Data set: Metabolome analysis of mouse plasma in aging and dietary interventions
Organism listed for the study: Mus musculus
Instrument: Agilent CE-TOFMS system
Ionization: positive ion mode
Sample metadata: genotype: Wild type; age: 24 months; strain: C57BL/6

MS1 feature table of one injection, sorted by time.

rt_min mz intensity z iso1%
18.89 252.015 2.2e3 - -
18.90 66.992 3.3e3 - -
18.90 457.346 2.6e3 - -
18.90 101.009 2.4e3 - -
18.92 66.728 4.1e3 - -
18.94 153.035 6.8e3 - -
18.94 162.991 5.7e3 - -
18.95 369.302 4.3e3 - -
18.95 66.842 3.5e3 - -
18.96 165.059 6.7e3 - -
18.96 297.246 2.7e3 - -
18.97 66.249 8.0e3 - -
18.97 107.069 3.9e3 - -
18.97 66.908 3.5e3 - -
18.97 377.323 2.9e3 - -
18.97 197.224 2.2e3 - -
18.97 67.626 2.2e3 - -
18.98 83.149 2.8e3 - -
19.02 66.287 7.1e3 - -
19.03 135.028 3.3e3 - -
19.04 116.986 4.2e3 - -
19.04 67.333 2.6e3 - -
19.05 68.024 4.4e3 - -
19.05 64.830 2.1e3 - -
19.07 66.926 3.6e3 - -
19.07 64.896 2.4e3 - -
19.08 132.065 2.7e3 - -
19.08 197.224 2.2e3 - -
19.09 267.235 2.3e3 - -
19.10 165.063 5.9e3 - -
19.10 203.078 2.6e3 - -
19.10 64.821 2.2e3 - -
19.10 137.032 2.2e3 - -
19.12 64.757 2.2e3 - -
19.13 66.521 5.1e3 - -
19.13 457.353 2.8e3 - -
19.13 64.016 2.6e3 - -
19.14 64.975 2.7e3 - -
19.15 68.018 4.3e3 - -
19.15 87.077 2.3e3 - -
19.16 67.190 3.2e3 - -
19.17 165.058 6.2e3 - -
19.17 51.106 2.3e3 - -
19.18 107.069 3.9e3 - -
19.19 101.009 2.3e3 - -
19.20 153.035 6.9e3 - -
19.20 116.991 6.4e3 - -
19.20 162.991 5.4e3 - -
19.20 84.961 2.9e3 - -
19.20 111.991 2.4e3 - -
19.22 97.172 3.8e3 - -
19.23 267.229 2.5e3 - -
19.24 66.818 3.7e3 - -
19.24 67.598 2.1e3 - -
19.25 66.564 5.0e3 - -
19.26 425.213 7.2e3 - -
19.27 64.020 2.7e3 - -
19.27 67.389 2.5e3 - -
19.28 153.031 7.2e3 - -
19.28 64.980 2.9e3 - -
19.28 429.320 2.2e3 - -
19.30 129.029 8.5e3 - -
19.30 385.298 2.2e3 - -
19.34 87.081 2.4e3 - -
19.36 67.351 2.7e3 - -
19.38 267.235 2.4e3 - -
19.39 67.465 2.3e3 - -
19.40 116.986 4.6e3 - -
19.42 66.964 3.0e3 - -
19.43 67.503 2.3e3 - -
19.44 66.409 6.0e3 - -
19.44 107.069 3.9e3 - -
19.44 297.239 2.8e3 - -
19.45 66.804 3.8e3 - -
19.46 107.073 3.4e3 - -
19.47 64.016 3.1e3 - -
19.47 67.418 2.4e3 - -
19.47 51.106 2.3e3 - -
19.48 165.063 6.7e3 - -
19.48 116.991 5.7e3 - -
19.48 66.993 3.1e3 - -
19.50 66.503 5.2e3 - -
19.52 66.625 4.5e3 - -
19.54 385.291 2.6e3 - -
19.56 68.072 2.6e3 - -
19.57 377.330 3.1e3 - -
19.59 153.035 7.2e3 - -
19.59 137.032 2.4e3 - -
19.60 64.854 2.3e3 - -
19.63 116.986 4.8e3 - -
19.64 66.860 3.6e3 - -
19.65 197.229 2.3e3 - -
19.66 297.239 3.0e3 - -
19.68 66.785 3.9e3 - -
19.68 135.028 3.2e3 - -
19.69 67.427 2.4e3 - -
19.70 84.961 2.7e3 - -
19.73 68.022 4.1e3 - -
19.76 66.024 8.5e3 - -
19.78 153.031 6.6e3 - -
19.78 87.080 2.4e3 - -
19.78 67.455 2.4e3 - -
19.79 457.346 2.6e3 - -
19.80 66.663 4.1e3 - -
19.82 66.973 3.2e3 - -
19.82 51.106 2.3e3 - -
19.83 135.028 3.3e3 - -
19.83 83.150 2.6e3 - -
19.83 84.073 2.4e3 - -
19.85 457.354 2.9e3 - -
19.87 66.719 4.2e3 - -
19.88 68.017 4.2e3 - -
19.88 182.038 2.9e3 - -
19.89 66.437 5.8e3 - -
19.89 67.228 2.9e3 - -
19.90 66.254 7.3e3 - -
19.90 425.220 6.7e3 - -
19.90 66.879 3.5e3 - -
19.92 153.035 6.8e3 - -
19.92 116.986 4.5e3 - -
19.94 369.302 4.7e3 - -
19.95 107.073 3.5e3 - -
19.96 429.320 2.3e3 - -
19.97 66.230 8.1e3 - -
19.97 68.023 4.0e3 - -
20.00 97.171 7.9e3 - -
20.00 165.063 6.7e3 - -
20.00 87.042 4.4e3 - -
20.00 83.149 2.8e3 - -
20.04 297.245 2.3e3 - -
20.04 267.234 2.1e3 - -
20.07 69.000 4.9e3 - -
20.07 101.013 2.2e3 - -
20.08 153.031 7.5e3 - -
20.09 68.017 4.1e3 - -
20.09 66.775 3.7e3 - -
20.10 68.068 2.5e3 - -
20.12 425.213 6.1e3 - -
20.12 66.531 5.1e3 - -
20.13 197.224 2.2e3 - -
20.13 64.942 2.2e3 - -
20.16 84.959 2.3e3 - -
20.17 84.962 3.1e3 - -
20.18 162.991 4.9e3 - -
20.18 101.009 2.5e3 - -
20.19 66.418 5.7e3 - -
20.22 66.231 8.7e3 - -
20.22 129.029 7.3e3 - -
20.22 66.441 5.7e3 - -
20.23 68.022 4.0e3 - -
20.23 66.936 3.5e3 - -
20.24 67.456 2.3e3 - -
20.25 66.389 6.2e3 - -
20.25 197.229 2.2e3 - -
20.26 135.028 3.8e3 - -
20.27 182.033 3.0e3 - -
20.28 51.105 2.4e3 - -
20.29 311.255 5.1e3 - -
20.32 165.007 2.6e3 - -
20.33 66.230 8.1e3 - -
20.33 68.018 4.1e3 - -
20.33 182.038 3.0e3 - -
20.34 84.959 3.1e3 - -
20.34 165.015 2.8e3 - -
20.36 164.985 2.6e3 - -
20.38 67.162 3.4e3 - -
20.39 66.620 4.6e3 - -
20.40 93.050 4.3e3 - -
20.42 457.353 2.8e3 1 26
20.45 129.033 7.1e3 - -
20.46 161.059 3.0e3 - -
20.46 84.073 2.5e3 - -
20.47 67.021 3.4e3 - -
20.47 297.245 2.5e3 - -
20.48 197.224 2.3e3 - -
20.50 203.078 2.4e3 - -
20.52 153.035 7.0e3 - -
20.52 182.033 3.2e3 - -
20.52 101.009 2.5e3 - -
20.53 153.031 8.1e3 - -
20.53 165.063 7.1e3 - -
20.53 162.995 4.5e3 - -
20.54 66.503 5.4e3 - -
20.54 66.521 5.3e3 - -
20.54 162.991 5.0e3 - -
20.54 67.191 3.1e3 - -
20.56 64.020 2.9e3 - -
20.56 67.574 2.1e3 - -
20.57 66.681 4.2e3 - -
20.59 68.018 4.1e3 - -
20.59 377.323 2.9e3 - -
20.59 84.073 2.5e3 - -
20.60 66.253 7.7e3 - -
20.62 129.029 7.8e3 - -
20.62 276.121 5.1e3 1 15
20.62 107.073 3.4e3 - -
20.62 66.983 3.3e3 - -
20.64 66.596 4.6e3 - -
20.64 67.228 2.9e3 - -
20.65 83.149 2.5e3 - -
20.66 67.002 3.1e3 - -
20.67 68.022 3.8e3 - -
20.67 66.884 3.5e3 - -
20.67 87.081 2.7e3 - -
20.68 107.069 3.9e3 - -
20.70 84.961 2.9e3 - -
20.72 64.017 2.9e3 - -
20.72 457.354 2.7e3 1 33
20.73 64.020 2.7e3 - -
20.74 385.291 2.7e3 1 25
20.75 97.203 2.3e3 - -
20.77 267.229 2.9e3 - -
20.80 297.245 2.6e3 - -
20.82 129.033 7.3e3 - -
20.83 67.507 2.3e3 - -
20.84 67.314 2.5e3 - -
20.85 116.996 6.0e3 - -
20.85 137.032 2.2e3 - -
20.86 162.995 4.2e3 - -
20.86 134.039 3.0e3 - -
20.87 93.053 3.4e3 - -
20.87 64.016 2.8e3 - -
20.88 122.059 2.6e3 - -
20.89 67.030 3.3e3 - -
20.89 135.028 3.2e3 - -
20.89 297.239 2.8e3 - -
20.90 197.229 2.3e3 - -
20.92 66.024 8.7e3 - -
20.92 66.334 6.3e3 - -
20.92 97.172 5.4e3 - -
20.93 116.986 5.2e3 - -
20.93 66.860 3.5e3 - -
20.93 117.009 3.4e3 - -
20.93 66.964 3.3e3 - -
20.93 67.351 2.5e3 - -
20.94 69.000 5.2e3 - -
20.95 67.238 2.8e3 - -
20.97 83.149 2.7e3 - -
20.98 67.323 2.6e3 - -
20.99 165.063 6.8e3 - -
20.99 182.038 3.0e3 - -
20.99 67.375 2.5e3 - -
21.02 68.016 3.9e3 - -
21.02 51.105 2.3e3 - -
21.05 68.020 4.0e3 - -
21.06 267.229 2.3e3 - -
21.07 66.024 8.6e3 - -
21.08 129.029 6.7e3 - -
21.08 64.016 3.3e3 - -
21.08 385.299 2.5e3 - -
21.10 162.991 4.7e3 - -
21.12 135.027 3.4e3 - -
21.12 117.006 3.0e3 - -
21.15 107.073 3.6e3 - -
21.15 67.219 3.1e3 - -
21.17 51.106 2.4e3 - -
21.20 107.069 3.3e3 - -
21.20 182.038 3.0e3 - -
21.22 68.019 4.3e3 - -
21.22 67.493 2.2e3 - -
21.23 162.995 3.9e3 - -
21.23 66.926 3.3e3 - -
21.24 67.579 2.2e3 - -
21.25 66.230 8.3e3 - -
21.26 66.945 3.4e3 - -
21.27 97.203 2.4e3 - -
21.27 60.082 2.1e3 - -
21.29 66.249 7.7e3 - -
21.30 369.302 4.6e3 - -
21.30 68.020 4.0e3 - -
21.30 182.033 3.5e3 - -
21.30 107.073 3.2e3 - -
21.30 67.522 2.2e3 - -
21.32 162.991 4.1e3 - -
21.32 457.353 3.0e3 - -
21.33 129.029 8.1e3 - -
21.33 161.059 3.1e3 - -
21.35 66.380 6.1e3 - -
21.35 67.427 2.3e3 - -
21.36 97.211 2.5e3 - -
21.38 68.023 3.8e3 - -
21.38 67.025 3.2e3 - -
21.38 83.149 2.5e3 - -
21.39 297.239 2.8e3 - -
21.40 66.710 4.1e3 - -
21.42 116.986 4.8e3 - -
21.44 66.860 3.4e3 - -
21.44 84.963 2.6e3 - -
21.45 67.323 2.6e3 - -
21.49 66.908 3.4e3 - -
21.52 84.959 2.3e3 - -
21.53 68.016 4.0e3 - -
21.54 197.224 2.7e3 - -
21.56 297.246 2.5e3 - -
21.57 267.229 2.3e3 - -
21.58 67.162 3.5e3 - -
21.58 203.078 2.7e3 - -
21.59 97.172 7.6e3 - -
21.59 97.216 4.6e3 - -
21.59 66.634 4.5e3 - -
21.59 83.149 3.0e3 - -
21.59 134.039 2.7e3 - -
21.59 67.536 2.2e3 - -
21.60 93.050 4.1e3 - -
21.60 107.073 3.3e3 - -
21.60 64.844 2.5e3 - -
21.62 153.035 6.7e3 - -
21.62 116.996 5.0e3 - -
21.64 165.059 6.8e3 - -
21.66 267.229 2.6e3 - -
21.67 107.069 3.7e3 - -
21.69 68.997 6.0e3 - -
21.69 64.938 2.3e3 - -
21.70 66.474 5.4e3 - -
21.74 66.319 6.6e3 - -
21.74 64.980 2.7e3 - -
21.75 67.026 3.4e3 - -
21.76 67.238 2.7e3 - -
21.77 162.991 4.8e3 - -
21.77 197.224 2.3e3 - -
21.78 64.018 2.9e3 - -
21.82 66.446 5.6e3 - -
21.84 297.239 2.8e3 - -
21.84 97.203 2.3e3 - -
21.85 162.995 4.3e3 - -
21.85 369.302 4.0e3 - -
21.87 67.427 2.4e3 - -
21.88 107.073 4.1e3 - -
21.88 67.021 3.2e3 - -
21.88 161.059 2.8e3 - -
21.89 275.260 2.2e3 - -
21.90 425.213 6.9e3 - -
21.90 197.229 2.6e3 - -
21.92 67.394 2.4e3 - -
21.93 457.353 2.8e3 - -
21.94 67.574 2.2e3 - -
21.95 135.024 3.7e3 - -
21.96 66.277 7.4e3 - -
21.96 137.032 2.3e3 - -
21.98 66.352 6.2e3 - -
21.99 457.346 2.6e3 - -
22.00 64.784 2.2e3 - -
22.03 297.239 2.8e3 - -
22.03 64.985 2.6e3 - -
22.04 182.038 2.8e3 - -
22.05 385.292 2.9e3 - -
22.06 66.230 8.3e3 - -
22.06 129.029 8.0e3 - -
22.06 161.059 2.7e3 - -
22.07 117.010 2.6e3 - -
22.09 67.503 2.3e3 - -
22.12 64.891 2.2e3 - -
22.13 87.081 2.9e3 - -
22.14 66.024 8.7e3 - -
22.14 66.997 3.2e3 - -
22.15 165.063 6.7e3 - -
22.16 66.277 7.4e3 - -
22.16 97.212 2.5e3 - -
22.18 153.035 7.0e3 - -
22.18 66.719 3.9e3 - -
22.18 457.353 3.0e3 - -
22.18 64.020 2.7e3 - -
22.19 66.437 5.6e3 - -
22.19 97.172 3.8e3 - -
22.19 64.905 2.3e3 - -
22.26 129.029 7.4e3 - -
22.26 66.879 3.3e3 - -
22.26 67.243 2.7e3 - -
22.27 67.413 2.5e3 - -
22.28 66.804 3.8e3 - -
22.28 84.963 2.9e3 - -
22.29 182.033 3.4e3 - -
22.32 457.354 2.8e3 - -
22.32 83.150 2.7e3 - -
22.34 219.060 4.2e3 - -
22.34 369.296 4.0e3 - -
22.34 64.849 2.2e3 - -
22.35 68.022 4.0e3 - -
22.36 107.069 3.5e3 - -
22.37 68.076 2.6e3 - -
22.40 267.235 2.2e3 - -
22.42 116.986 5.1e3 - -
22.42 117.009 3.0e3 - -
22.43 165.063 6.5e3 - -
22.43 84.963 2.4e3 - -
22.45 153.035 7.8e3 - -
22.45 162.991 6.1e3 - -
22.45 66.409 5.8e3 - -
22.45 84.959 3.7e3 - -
22.45 165.015 2.8e3 - -
22.46 66.799 3.7e3 - -
22.46 457.346 2.7e3 - -
22.48 135.028 3.5e3 - -
22.49 67.314 2.5e3 - -
22.50 64.016 3.1e3 - -
22.50 67.242 3.0e3 - -
22.50 164.985 2.4e3 - -
22.53 66.832 3.7e3 - -
22.53 161.059 3.3e3 - -
22.54 93.050 4.5e3 - -
